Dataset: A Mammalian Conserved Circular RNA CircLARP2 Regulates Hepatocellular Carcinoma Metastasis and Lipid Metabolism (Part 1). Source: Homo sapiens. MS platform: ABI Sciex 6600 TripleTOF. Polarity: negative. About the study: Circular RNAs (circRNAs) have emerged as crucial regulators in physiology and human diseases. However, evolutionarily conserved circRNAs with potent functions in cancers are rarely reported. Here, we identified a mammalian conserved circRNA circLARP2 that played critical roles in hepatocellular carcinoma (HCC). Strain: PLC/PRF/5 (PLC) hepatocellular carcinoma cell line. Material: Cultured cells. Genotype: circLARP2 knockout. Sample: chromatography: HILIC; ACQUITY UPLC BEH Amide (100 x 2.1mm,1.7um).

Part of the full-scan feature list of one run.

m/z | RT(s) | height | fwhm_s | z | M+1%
378.288 | 86 | 1.2e5 | 8 | - | -
367.217 | 86 | 1.2e5 | 6 | - | -
606.305 | 87 | 3.4e5 | 10 | 1 | 32
506.290 | 87 | 2.9e5 | 10 | 1 | 29
580.309 | 87 | 2.2e5 | 6 | - | -
742.286 | 87 | 1.6e5 | 11 | - | -
634.300 | 87 | 1.1e5 | 9 | - | -
621.307 | 88 | 4.4e5 | 11 | 1 | 31
327.234 | 88 | 3.6e5 | 8 | - | -
688.251 | 88 | 3.3e5 | 9 | 1 | 40
654.238 | 88 | 2.9e5 | 8 | 1 | 43
750.221 | 88 | 2.6e5 | 8 | 1 | 34
722.226 | 88 | 2.4e5 | 8 | 1 | 42
728.243 | 88 | 2.2e5 | 8 | - | -
582.239 | 88 | 1.6e5 | 8 | - | -
790.213 | 88 | 1.3e5 | 9 | - | -
736.262 | 88 | 1.2e5 | 8 | - | -
245.925 | 88 | 1.0e5 | 8 | - | -
478.296 | 89 | 1.2e6 | 9 | 1 | 27
616.328 | 89 | 9.3e5 | 9 | 1 | 38
620.263 | 89 | 8.0e5 | 8 | 1 | 33
362.238 | 89 | 4.1e5 | 8 | 1 | 19
660.256 | 89 | 3.4e5 | 9 | 1 | 39
682.234 | 89 | 2.6e5 | 9 | 1 | 37
756.238 | 89 | 2.1e5 | 8 | - | -
674.292 | 89 | 1.8e5 | 10 | - | -
496.306 | 89 | 1.3e5 | 6 | - | -
804.251 | 89 | 1.3e5 | 7 | - | -
818.209 | 89 | 1.2e5 | 8 | - | -
668.275 | 89 | 1.1e5 | 9 | - | -
609.403 | 89 | 1.0e5 | 9 | - | -
858.201 | 89 | 1.0e5 | 5 | - | -
588.333 | 91 | 1.3e6 | 9 | 1 | 35
592.268 | 91 | 9.7e5 | 10 | 1 | 39
528.310 | 91 | 2.9e5 | 9 | - | -
221.155 | 91 | 2.4e5 | 6 | - | -
253.218 | 91 | 2.4e5 | 10 | - | -
337.207 | 91 | 2.2e5 | 7 | - | -
407.189 | 91 | 2.0e5 | 6 | - | -
556.306 | 91 | 1.8e5 | 8 | - | -
539.250 | 91 | 1.5e5 | 7 | - | -
529.221 | 91 | 1.3e5 | 7 | - | -
518.252 | 91 | 1.2e5 | 10 | - | -
226.802 | 91 | 1.2e5 | 66 | - | -
571.291 | 91 | 1.0e5 | 10 | - | -
224.804 | 92 | 2.5e5 | 43 | - | -
381.313 | 92 | 1.7e5 | 7 | - | -
610.234 | 92 | 1.2e5 | 9 | - | -
656.321 | 92 | 1.2e5 | 10 | - | -
485.284 | 93 | 1.0e6 | 10 | 1 | 35
478.260 | 93 | 9.3e5 | 7 | 1 | 23
450.264 | 93 | 8.6e5 | 10 | 1 | 29
597.307 | 93 | 7.5e5 | 11 | 1 | 32
592.327 | 93 | 3.7e5 | 10 | 1 | 31
642.343 | 93 | 3.4e5 | 9 | 1 | 38
636.255 | 94 | 2.4e5 | 6 | 1 | 45
303.234 | 94 | 2.1e5 | 10 | - | -
546.247 | 94 | 1.4e5 | 9 | - | -
456.242 | 94 | 1.3e5 | 7 | - | -
319.232 | 94 | 1.1e5 | 8 | - | -
614.348 | 95 | 6.9e5 | 10 | 1 | 48
568.268 | 95 | 5.9e5 | 9 | 1 | 33
596.263 | 95 | 5.3e5 | 9 | 1 | 33
504.311 | 95 | 3.6e5 | 10 | 1 | 30
522.286 | 95 | 2.8e5 | 12 | - | -
726.222 | 95 | 1.7e5 | 6 | - | -
558.238 | 95 | 1.5e5 | 4 | - | -
381.233 | 95 | 1.5e5 | 7 | - | -
554.329 | 95 | 1.3e5 | 7 | - | -
698.226 | 95 | 1.3e5 | 6 | - | -
704.243 | 95 | 1.1e5 | 6 | - | -
466.296 | 95 | 1.1e5 | 9 | - | -
526.317 | 96 | 2.4e5 | 11 | - | -
664.250 | 96 | 2.1e5 | 7 | - | -
658.234 | 96 | 1.5e5 | 8 | 1 | 51
215.869 | 96 | 1.3e5 | 14 | - | -
477.284 | 96 | 1.3e5 | 12 | - | -
632.320 | 96 | 1.3e5 | 8 | - | -
766.214 | 96 | 1.2e5 | 3 | - | -
732.238 | 96 | 1.1e5 | 6 | - | -
586.235 | 96 | 1.1e5 | 6 | - | -
250.146 | 97 | 3.9e5 | 6 | 1 | 18
594.284 | 97 | 1.4e5 | 9 | 1 | 51
554.291 | 98 | 1.1e6 | 9 | 1 | 31
526.296 | 98 | 1.1e6 | 10 | 1 | 29
509.290 | 98 | 5.0e5 | 9 | 1 | 28
408.253 | 98 | 2.4e5 | 9 | - | -
534.286 | 98 | 1.0e5 | 9 | - | -
476.280 | 99 | 4.5e5 | 11 | - | -
622.278 | 99 | 1.7e5 | 8 | - | -
504.276 | 100 | 2.9e5 | 10 | 1 | 36
544.268 | 100 | 1.3e5 | 7 | 1 | 30
492.312 | 101 | 1.8e5 | 9 | 1 | 30
284.224 | 101 | 1.6e5 | 7 | - | -
580.328 | 101 | 1.5e5 | 7 | - | -
552.333 | 102 | 5.3e5 | 12 | 1 | 33
510.322 | 102 | 2.7e5 | 10 | 1 | 28
623.323 | 102 | 2.5e5 | 13 | 1 | 27
590.348 | 103 | 5.1e5 | 16 | 1 | 44
249.150 | 103 | 3.3e5 | 8 | 1 | 16
450.301 | 103 | 1.4e5 | 8 | - | -
640.364 | 103 | 1.1e5 | 9 | - | -
530.326 | 105 | 1.3e5 | 16 | 1 | 35
443.199 | 105 | 1.1e5 | 8 | - | -
473.285 | 106 | 8.9e5 | 11 | 1 | 33
492.275 | 106 | 1.2e5 | 9 | - | -
321.212 | 107 | 2.5e5 | 9 | - | -
464.280 | 107 | 1.8e5 | 10 | - | -
524.851 | 108 | 1.0e5 | 48 | - | -
423.253 | 109 | 2.5e5 | 10 | 1 | 26
608.359 | 109 | 1.4e5 | 9 | - | -
539.250 | 110 | 6.2e5 | 9 | - | -
508.306 | 110 | 3.8e5 | 9 | 1 | 30
422.269 | 110 | 2.9e5 | 10 | 1 | 21
529.222 | 110 | 2.7e5 | 8 | - | -
444.335 | 110 | 2.5e5 | 9 | - | -
493.245 | 110 | 2.5e5 | 9 | 1 | 33
580.307 | 110 | 2.5e5 | 8 | 1 | 29
552.311 | 110 | 2.2e5 | 9 | 1 | 45
519.254 | 110 | 1.6e5 | 12 | - | -
622.375 | 110 | 1.5e5 | 10 | - | -
337.144 | 110 | 1.4e5 | 6 | - | -
299.260 | 110 | 1.4e5 | 9 | - | -
529.282 | 111 | 1.0e6 | 8 | - | -
255.234 | 111 | 6.7e5 | 10 | 1 | 19
301.167 | 111 | 6.4e5 | 6 | 1 | 12
417.136 | 111 | 5.6e5 | 8 | 1 | 26
446.090 | 111 | 3.1e5 | 8 | 1 | 28
618.343 | 111 | 2.8e5 | 16 | 1 | 40
391.137 | 111 | 2.5e5 | 8 | - | -
436.061 | 111 | 2.5e5 | 8 | - | -
656.253 | 111 | 1.8e5 | 8 | 1 | 67
636.315 | 111 | 1.3e5 | 10 | - | -
362.716 | 111 | 1.1e5 | 13 | - | -
634.375 | 111 | 1.0e5 | 6 | - | -
628.200 | 111 | 1.0e5 | 11 | - | -
676.308 | 112 | 4.9e5 | 8 | 1 | 36
670.291 | 112 | 3.0e5 | 8 | 1 | 26
738.279 | 112 | 2.8e5 | 8 | 1 | 35
744.296 | 112 | 2.3e5 | 8 | 1 | 26
616.364 | 112 | 1.3e5 | 8 | - | -
812.283 | 112 | 1.3e5 | 9 | - | -
608.320 | 113 | 9.9e5 | 10 | 1 | 29
806.266 | 113 | 1.9e5 | 10 | 1 | 47
1129.669 | 113 | 1.4e5 | 8 | - | -
874.254 | 113 | 1.2e5 | 11 | - | -
666.276 | 113 | 1.2e5 | 13 | - | -
417.285 | 113 | 1.2e5 | 6 | - | -
383.329 | 114 | 4.5e5 | 8 | 1 | 37
449.269 | 114 | 3.0e5 | 12 | - | -
416.282 | 114 | 2.5e5 | 7 | - | -
570.283 | 114 | 1.2e5 | 15 | - | -
534.322 | 115 | 7.8e5 | 9 | 1 | 34
662.331 | 115 | 2.9e5 | 9 | 1 | 34
730.319 | 115 | 2.2e5 | 9 | - | -
1061.683 | 115 | 1.8e5 | 8 | 1 | 43
636.390 | 115 | 1.7e5 | 8 | - | -
583.340 | 115 | 1.2e5 | 11 | - | -
832.282 | 117 | 4.0e5 | 14 | - | -
556.321 | 117 | 1.8e5 | 12 | 1 | 59
624.306 | 117 | 1.5e5 | 10 | - | -
718.296 | 117 | 1.2e5 | 12 | - | -
395.248 | 117 | 1.2e5 | 10 | - | -
786.282 | 117 | 1.0e5 | 8 | - | -
281.249 | 118 | 1.0e6 | 14 | 1 | 21
480.275 | 118 | 8.1e5 | 9 | 1 | 27
502.296 | 118 | 6.0e5 | 16 | 1 | 34
530.288 | 118 | 5.9e5 | 16 | 1 | 32
764.294 | 118 | 5.6e5 | 11 | 1 | 32
696.307 | 118 | 4.4e5 | 11 | 1 | 37
770.311 | 118 | 4.4e5 | 10 | 1 | 36
1155.686 | 118 | 2.4e5 | 7 | 1 | 48
231.932 | 118 | 2.2e5 | 25 | - | -
556.304 | 118 | 2.0e5 | 9 | - | -
470.350 | 118 | 1.9e5 | 8 | - | -
968.258 | 118 | 1.4e5 | 9 | - | -
780.266 | 118 | 1.1e5 | 14 | - | -
566.097 | 118 | 1.1e5 | 8 | - | -
680.328 | 118 | 1.1e5 | 14 | - | -
702.324 | 119 | 8.6e5 | 11 | 1 | 30
520.268 | 119 | 3.4e5 | 9 | 1 | 25
528.311 | 119 | 3.3e5 | 9 | 1 | 31
1087.698 | 119 | 2.9e5 | 8 | 1 | 72
1223.672 | 119 | 1.3e5 | 7 | - | -
548.262 | 119 | 1.3e5 | 9 | - | -
692.295 | 119 | 1.3e5 | 5 | - | -
822.251 | 119 | 1.2e5 | 10 | - | -
335.228 | 119 | 1.1e5 | 7 | - | -
848.253 | 119 | 1.1e5 | 15 | - | -
838.298 | 120 | 2.1e5 | 9 | - | -
900.270 | 120 | 1.8e5 | 13 | 1 | 57
397.308 | 120 | 1.3e5 | 5 | - | -
588.255 | 120 | 1.1e5 | 9 | - | -
760.282 | 120 | 1.1e5 | 13 | - | -
618.316 | 120 | 1.0e5 | 13 | - | -
395.329 | 120 | 1.0e5 | 6 | - | -
409.345 | 121 | 1.1e6 | 7 | 1 | 30
599.322 | 121 | 1.0e6 | 11 | 1 | 34
478.332 | 121 | 3.2e5 | 11 | - | -
833.286 | 121 | 2.0e5 | 10 | - | -
421.264 | 121 | 1.3e5 | 10 | - | -
642.380 | 121 | 9.9e4 | 12 | - | -
390.270 | 122 | 6.0e5 | 9 | 1 | 22
477.333 | 122 | 1.6e5 | 7 | - | -
418.311 | 122 | 1.2e5 | 15 | - | -
999.645 | 122 | 1.2e5 | 8 | - | -
608.254 | 123 | 3.0e5 | 10 | - | -
710.254 | 123 | 1.4e5 | 8 | - | -
546.283 | 124 | 9.6e5 | 11 | 1 | 29
574.278 | 124 | 6.4e5 | 9 | 1 | 28
614.271 | 124 | 3.2e5 | 12 | 1 | 30
636.249 | 124 | 2.2e5 | 9 | 1 | 29
704.237 | 124 | 1.6e5 | 8 | - | -
744.230 | 124 | 1.5e5 | 10 | - | -
536.254 | 124 | 1.1e5 | 10 | - | -
676.242 | 125 | 2.1e5 | 10 | 1 | 30
682.259 | 125 | 1.9e5 | 10 | - | -
623.382 | 125 | 1.7e5 | 7 | - | -
416.285 | 125 | 1.5e5 | 12 | - | -
554.348 | 126 | 3.5e5 | 16 | 1 | 27
592.364 | 126 | 2.5e5 | 17 | - | -
592.326 | 126 | 2.3e5 | 11 | 1 | 24
642.266 | 126 | 2.2e5 | 10 | - | -
543.233 | 126 | 1.3e5 | 14 | - | -
494.327 | 126 | 1.1e5 | 16 | - | -
527.344 | 126 | 1.1e5 | 6 | 1 | 43
464.316 | 127 | 9.8e5 | 10 | 1 | 25
475.246 | 127 | 3.4e5 | 15 | 1 | 24
732.410 | 127 | 2.5e5 | 11 | 1 | 43
554.327 | 127 | 1.4e5 | 10 | 1 | 36
537.216 | 127 | 1.2e5 | 15 | - | -
660.313 | 127 | 1.1e5 | 9 | - | -
582.321 | 128 | 1.7e5 | 9 | - | -
371.239 | 132 | 2.4e5 | 9 | 1 | 26
368.282 | 132 | 1.2e5 | 8 | - | -
511.306 | 132 | 1.2e5 | 8 | - | -
490.332 | 133 | 3.6e5 | 10 | 1 | 31
691.402 | 133 | 1.5e5 | 9 | 1 | 50
299.203 | 133 | 1.2e5 | 5 | - | -
550.354 | 134 | 8.7e5 | 10 | 1 | 34
526.354 | 134 | 8.2e5 | 9 | 1 | 22
433.274 | 134 | 6.6e5 | 10 | 1 | 28
655.424 | 134 | 6.4e5 | 9 | 1 | 40
690.438 | 134 | 5.6e5 | 13 | 1 | 46
314.227 | 134 | 4.5e5 | 7 | 1 | 20
324.256 | 134 | 4.4e5 | 6 | 1 | 23
409.276 | 134 | 2.6e5 | 11 | 1 | 22
293.177 | 134 | 1.8e5 | 9 | 1 | 28
519.254 | 134 | 1.4e5 | 6 | - | -
536.210 | 134 | 1.4e5 | 7 | - | -
701.430 | 134 | 1.3e5 | 9 | 1 | 56
356.282 | 134 | 1.3e5 | 15 | - | -
339.201 | 134 | 1.3e5 | 10 | - | -
618.341 | 134 | 1.1e5 | 9 | - | -
526.255 | 134 | 1.0e5 | 7 | - | -
838.194 | 134 | 1.0e5 | 8 | - | -
265.149 | 135 | 6.2e5 | 11 | 1 | 13
415.265 | 135 | 5.7e5 | 7 | 1 | 22
466.332 | 135 | 3.2e5 | 10 | 1 | 24
418.298 | 135 | 2.2e5 | 9 | 1 | 38
311.170 | 135 | 2.0e5 | 7 | - | -
770.206 | 135 | 1.9e5 | 7 | 1 | 28
325.186 | 135 | 1.8e5 | 10 | 1 | 24
588.225 | 135 | 1.5e5 | 7 | 1 | 26
520.237 | 135 | 1.3e5 | 7 | - | -
311.203 | 135 | 1.1e5 | 9 | - | -
776.223 | 135 | 1.0e5 | 7 | - | -
572.261 | 136 | 6.9e5 | 7 | 1 | 22
566.243 | 136 | 4.8e5 | 8 | 1 | 26
640.249 | 136 | 4.0e5 | 7 | 1 | 27
634.231 | 136 | 3.8e5 | 8 | 1 | 36
702.219 | 136 | 3.0e5 | 7 | 1 | 31
435.290 | 136 | 2.8e5 | 12 | - | -
494.244 | 136 | 2.3e5 | 8 | - | -
708.236 | 136 | 2.0e5 | 8 | 1 | 34
656.215 | 136 | 1.4e5 | 9 | - | -
650.199 | 136 | 1.2e5 | 6 | - | -
622.375 | 136 | 1.2e5 | 8 | - | -
758.425 | 136 | 1.1e5 | 10 | - | -
413.248 | 136 | 1.0e5 | 7 | - | -
204.957 | 137 | 1.7e5 | 12 | - | -
362.875 | 137 | 1.0e5 | 12 | - | -
552.369 | 138 | 5.2e5 | 10 | 1 | 29
492.348 | 139 | 2.4e5 | 9 | 1 | 30
580.364 | 139 | 2.1e5 | 11 | 1 | 31
530.289 | 141 | 4.9e5 | 10 | 1 | 28
598.277 | 141 | 1.7e5 | 10 | 1 | 28
312.256 | 141 | 1.5e5 | 9 | 1 | 18
466.296 | 141 | 1.4e5 | 11 | - | -
660.247 | 141 | 1.2e5 | 9 | - | -
537.369 | 141 | 1.1e5 | 9 | - | -
666.264 | 141 | 1.0e5 | 9 | - | -
592.260 | 142 | 1.3e5 | 10 | 1 | 30
694.433 | 144 | 5.5e5 | 14 | 1 | 39
494.220 | 148 | 9.9e4 | 9 | - | -
426.231 | 149 | 3.6e5 | 9 | 1 | 23
280.266 | 149 | 2.2e5 | 9 | 1 | 18
720.449 | 150 | 2.4e5 | 17 | 1 | 46
692.454 | 151 | 2.1e5 | 12 | 1 | 31
349.243 | 151 | 1.8e5 | 10 | 1 | 23
451.285 | 152 | 2.1e5 | 11 | 1 | 20
344.282 | 152 | 1.1e5 | 8 | 1 | 25
421.274 | 154 | 1.1e5 | 23 | 1 | 19
650.443 | 155 | 1.3e5 | 11 | 1 | 42
339.266 | 156 | 1.6e5 | 10 | 1 | 23
718.469 | 156 | 1.6e5 | 12 | 1 | 43
307.277 | 156 | 1.5e5 | 10 | 1 | 20
443.213 | 156 | 1.2e5 | 11 | - | -
453.242 | 157 | 7.5e5 | 11 | 1 | 25
351.267 | 157 | 6.6e5 | 9 | 1 | 23
735.445 | 157 | 3.0e5 | 11 | 1 | 50
521.230 | 157 | 2.4e5 | 11 | 1 | 25
515.213 | 157 | 2.2e5 | 11 | 1 | 34
583.201 | 157 | 1.7e5 | 11 | 1 | 31
651.189 | 157 | 1.3e5 | 11 | - | -
589.218 | 157 | 1.2e5 | 10 | 1 | 38
328.233 | 158 | 6.2e5 | 11 | 1 | 21
396.220 | 158 | 4.6e5 | 13 | 1 | 25
384.259 | 158 | 2.7e5 | 10 | - | -
526.179 | 158 | 1.4e5 | 12 | - | -
464.209 | 158 | 1.1e5 | 13 | 1 | 33
458.192 | 159 | 1.6e5 | 15 | 1 | 29
521.335 | 159 | 1.0e5 | 10 | 1 | 39
388.309 | 160 | 1.6e5 | 6 | - | -
339.234 | 160 | 1.4e5 | 7 | - | -
508.343 | 162 | 9.3e5 | 9 | 1 | 26
704.340 | 162 | 1.9e5 | 10 | 1 | 40
766.310 | 162 | 1.1e5 | 9 | - | -
563.319 | 162 | 1.1e5 | 9 | - | -
636.352 | 163 | 4.2e5 | 9 | 1 | 36
360.269 | 163 | 1.7e5 | 7 | 1 | 22
698.323 | 163 | 1.1e5 | 9 | - | -
558.335 | 163 | 1.0e5 | 6 | - | -
450.301 | 164 | 5.0e5 | 17 | 1 | 24
370.298 | 164 | 2.6e5 | 10 | 1 | 27
225.898 | 164 | 2.1e5 | 20 | - | -
592.273 | 164 | 1.2e5 | 10 | 1 | 42
537.320 | 164 | 1.2e5 | 7 | - | -
594.344 | 164 | 1.2e5 | 12 | 1 | 48
622.375 | 164 | 1.1e5 | 10 | 1 | 37
306.939 | 164 | 1.0e5 | 11 | - | -
834.299 | 164 | 1.0e5 | 10 | - | -
411.270 | 165 | 1.1e6 | 10 | 1 | 26
479.258 | 165 | 3.6e5 | 9 | - | -
377.283 | 165 | 1.8e5 | 10 | 1 | 23
547.246 | 165 | 1.2e5 | 7 | - | -
669.397 | 165 | 1.1e5 | 8 | - | -
280.939 | 165 | 1.1e5 | 19 | - | -
541.229 | 165 | 1.0e5 | 9 | - | -
594.380 | 166 | 8.6e5 | 9 | 1 | 33
423.280 | 166 | 5.0e5 | 11 | 1 | 27
395.222 | 166 | 3.8e5 | 7 | - | -
457.193 | 166 | 3.2e5 | 7 | - | -
422.236 | 166 | 2.0e5 | 13 | 1 | 27
356.282 | 166 | 1.9e5 | 6 | - | -
463.291 | 166 | 1.9e5 | 7 | 1 | 34
300.255 | 166 | 1.7e5 | 5 | - | -
662.368 | 166 | 1.5e5 | 7 | - | -
290.227 | 166 | 1.3e5 | 7 | - | -
480.348 | 166 | 1.3e5 | 7 | - | -
531.198 | 166 | 1.2e5 | 6 | - | -
463.210 | 166 | 1.2e5 | 7 | - | -
523.351 | 166 | 1.2e5 | 7 | - | -
661.156 | 166 | 1.0e5 | 7 | 1 | 59
354.249 | 167 | 2.6e5 | 15 | 1 | 28
534.358 | 167 | 2.1e5 | 12 | 1 | 32
593.168 | 167 | 1.2e5 | 9 | - | -
327.234 | 168 | 7.5e5 | 9 | - | -
525.180 | 168 | 1.9e5 | 9 | - | -
329.032 | 168 | 1.6e5 | 106 | - | -
538.270 | 170 | 1.1e5 | 6 | - | -
365.248 | 171 | 6.8e5 | 7 | - | -
464.165 | 171 | 1.3e5 | 9 | - | -
684.275 | 172 | 2.2e5 | 11 | - | -
548.299 | 173 | 1.1e6 | 10 | 1 | 33
616.287 | 173 | 4.0e5 | 10 | 1 | 24
610.270 | 173 | 3.0e5 | 12 | 1 | 22
283.265 | 173 | 2.3e5 | 14 | 1 | 22
425.149 | 173 | 2.2e5 | 6 | - | -
678.258 | 173 | 2.2e5 | 11 | 1 | 34
524.851 | 173 | 2.1e5 | 17 | - | -
482.879 | 173 | 2.1e5 | 35 | - | -
351.014 | 173 | 1.8e5 | 24 | - | -
561.124 | 173 | 1.6e5 | 5 | - | -
441.314 | 173 | 1.3e5 | 10 | - | -
375.186 | 173 | 1.3e5 | 8 | - | -
316.898 | 173 | 1.2e5 | 18 | - | -
752.262 | 173 | 1.2e5 | 11 | - | -
418.131 | 173 | 1.2e5 | 4 | - | -
487.120 | 173 | 1.1e5 | 4 | - | -
632.253 | 173 | 1.1e5 | 7 | - | -
564.265 | 173 | 1.0e5 | 9 | - | -
634.827 | 173 | 1.0e5 | 35 | - | -
227.202 | 174 | 1.1e6 | 6 | 1 | 14
316.242 | 174 | 7.7e5 | 9 | 1 | 18
295.190 | 174 | 5.0e5 | 6 | 1 | 17
357.161 | 174 | 4.5e5 | 6 | 1 | 17
293.177 | 174 | 2.7e5 | 13 | 1 | 28
493.137 | 174 | 2.0e5 | 5 | - | -
363.178 | 174 | 2.0e5 | 5 | - | -
